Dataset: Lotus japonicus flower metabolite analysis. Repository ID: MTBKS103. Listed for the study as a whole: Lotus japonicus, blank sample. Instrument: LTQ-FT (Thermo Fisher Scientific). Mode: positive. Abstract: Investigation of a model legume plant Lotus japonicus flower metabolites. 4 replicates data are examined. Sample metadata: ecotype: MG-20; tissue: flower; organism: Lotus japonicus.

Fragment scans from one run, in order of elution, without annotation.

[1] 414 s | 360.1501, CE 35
127.013:2 145.088:2 163.035:5 180.091:5 198.104:4 258.990:5 276.861:8 288.895:13 306.873:12 324.329:17 324.944:100 342.810:73

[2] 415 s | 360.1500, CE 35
127.045:2 144.954:3 162.999:5 180.028:6 198.183:5 259.008:3 289.054:14 306.943:12 324.170:15 324.847:100 342.249:13 342.860:57

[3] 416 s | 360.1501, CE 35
144.977:3 163.118:4 180.088:5 198.071:5 258.905:3 276.872:4 288.932:11 306.781:10 324.761:100 342.758:62

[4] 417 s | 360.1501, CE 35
127.109:3 144.984:2 162.855:4 180.012:5 198.117:5 258.937:2 276.818:7 288.957:12 306.242:2 306.850:9 324.256:16 324.952:100 342.794:71

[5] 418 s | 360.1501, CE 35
127.144:3 145.090:2 162.982:3 180.053:7 189.094:3 198.013:5 258.948:2 276.941:4 289.143:12 306.809:12 324.336:21 324.939:100 342.745:82

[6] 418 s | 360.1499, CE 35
127.059:2 162.954:4 180.070:4 189.208:2 198.097:4 258.899:3 276.737:5 288.931:11 306.952:8 324.799:100 342.233:12 342.860:48

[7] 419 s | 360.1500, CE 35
127.115:4 144.924:3 163.085:3 180.015:7 189.167:4 198.161:6 259.044:3 276.760:6 289.097:10 306.932:10 324.220:16 324.919:100 342.234:13 342.966:63

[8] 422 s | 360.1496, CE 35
127.063:4 144.934:3 162.904:5 174.168:2 180.115:5 189.134:5 197.979:5 199.125:2 227.130:3 245.150:3 258.951:2 276.792:6 288.796:12 306.784:10 324.127:12 324.839:100 341.230:2 342.162:9 342.932:60

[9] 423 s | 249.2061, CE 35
100.894:5 114.969:33 116.121:3 117.076:10 173.012:100 174.088:14 175.076:7 230.045:7 230.963:12 232.060:3

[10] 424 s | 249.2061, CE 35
101.041:6 115.006:32 116.079:4 117.078:11 148.067:2 173.015:100 174.033:11 174.942:9 230.184:6 231.068:8 232.062:2

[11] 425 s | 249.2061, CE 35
101.056:6 114.969:33 116.137:4 117.036:13 133.070:3 173.066:100 174.192:12 175.140:7 230.149:6 231.210:9

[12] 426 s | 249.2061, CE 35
101.072:5 114.974:29 116.017:2 117.123:11 133.108:2 173.044:100 174.159:11 175.125:7 186.012:2 230.192:7 231.131:9 232.152:2

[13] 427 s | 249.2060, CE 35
101.019:5 114.976:32 116.157:3 117.025:14 173.048:100 174.158:12 175.106:6 229.954:7 231.039:9

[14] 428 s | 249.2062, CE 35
100.983:7 114.920:30 117.034:12 173.056:100 174.158:8 175.102:5 186.079:5 230.135:7 231.056:9 232.018:3

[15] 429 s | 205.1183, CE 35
101.117:23 143.099:4 144.091:7 159.150:13 162.133:33 169.158:7 187.067:47 188.083:100 189.009:8

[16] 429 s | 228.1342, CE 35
169.079:100 170.176:9

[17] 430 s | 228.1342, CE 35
169.102:100 170.217:9

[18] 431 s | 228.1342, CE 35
169.109:100 170.179:9

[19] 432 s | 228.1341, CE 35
169.072:100 170.096:9

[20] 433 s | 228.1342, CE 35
169.108:100 170.179:9

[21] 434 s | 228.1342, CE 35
169.089:100 170.089:9

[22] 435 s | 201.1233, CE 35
116.126:6 157.063:100 158.090:7 183.255:3

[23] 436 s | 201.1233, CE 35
116.079:7 157.051:100 158.192:8 183.137:2

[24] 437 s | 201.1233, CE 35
116.056:6 157.066:100 158.070:7 183.169:2

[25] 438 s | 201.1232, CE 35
116.115:6 157.097:100 158.155:8 183.146:3

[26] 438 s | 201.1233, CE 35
116.164:6 157.052:100 158.114:8 183.193:3

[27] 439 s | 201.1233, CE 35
116.010:6 157.119:100 158.161:8 183.131:3

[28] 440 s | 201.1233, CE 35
116.159:6 157.111:100 158.169:7 183.034:3

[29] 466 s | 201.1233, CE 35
116.139:6 143.147:2 157.104:100 158.068:8 183.190:6

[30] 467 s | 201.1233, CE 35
116.117:6 143.131:3 155.175:3 157.085:100 158.177:8 183.079:6

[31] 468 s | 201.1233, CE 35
116.124:6 143.142:3 155.091:4 157.103:100 158.182:8 183.113:6

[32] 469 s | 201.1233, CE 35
116.056:6 143.190:2 155.185:4 157.073:100 158.168:8 183.210:7

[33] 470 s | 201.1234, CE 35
143.081:2 157.069:100 158.184:9 183.143:5

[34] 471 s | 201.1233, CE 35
111.145:2 116.078:6 143.053:2 155.069:4 157.054:100 158.183:8 183.102:6

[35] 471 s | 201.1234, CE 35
116.084:5 143.094:2 155.109:4 157.091:100 158.088:8 183.091:5

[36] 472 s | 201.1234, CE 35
116.143:5 143.143:2 155.139:4 157.088:100 158.077:8 183.224:5

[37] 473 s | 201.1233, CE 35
111.099:2 116.114:7 143.108:2 155.205:4 157.071:100 158.087:8 183.112:6

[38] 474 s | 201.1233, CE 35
116.144:7 155.088:4 157.082:100 158.052:8 183.081:6

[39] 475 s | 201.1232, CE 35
111.095:2 116.118:7 155.195:4 157.103:100 158.155:9 183.203:5

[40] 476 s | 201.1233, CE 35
111.036:2 116.099:7 155.204:4 157.087:100 158.186:6 183.073:7
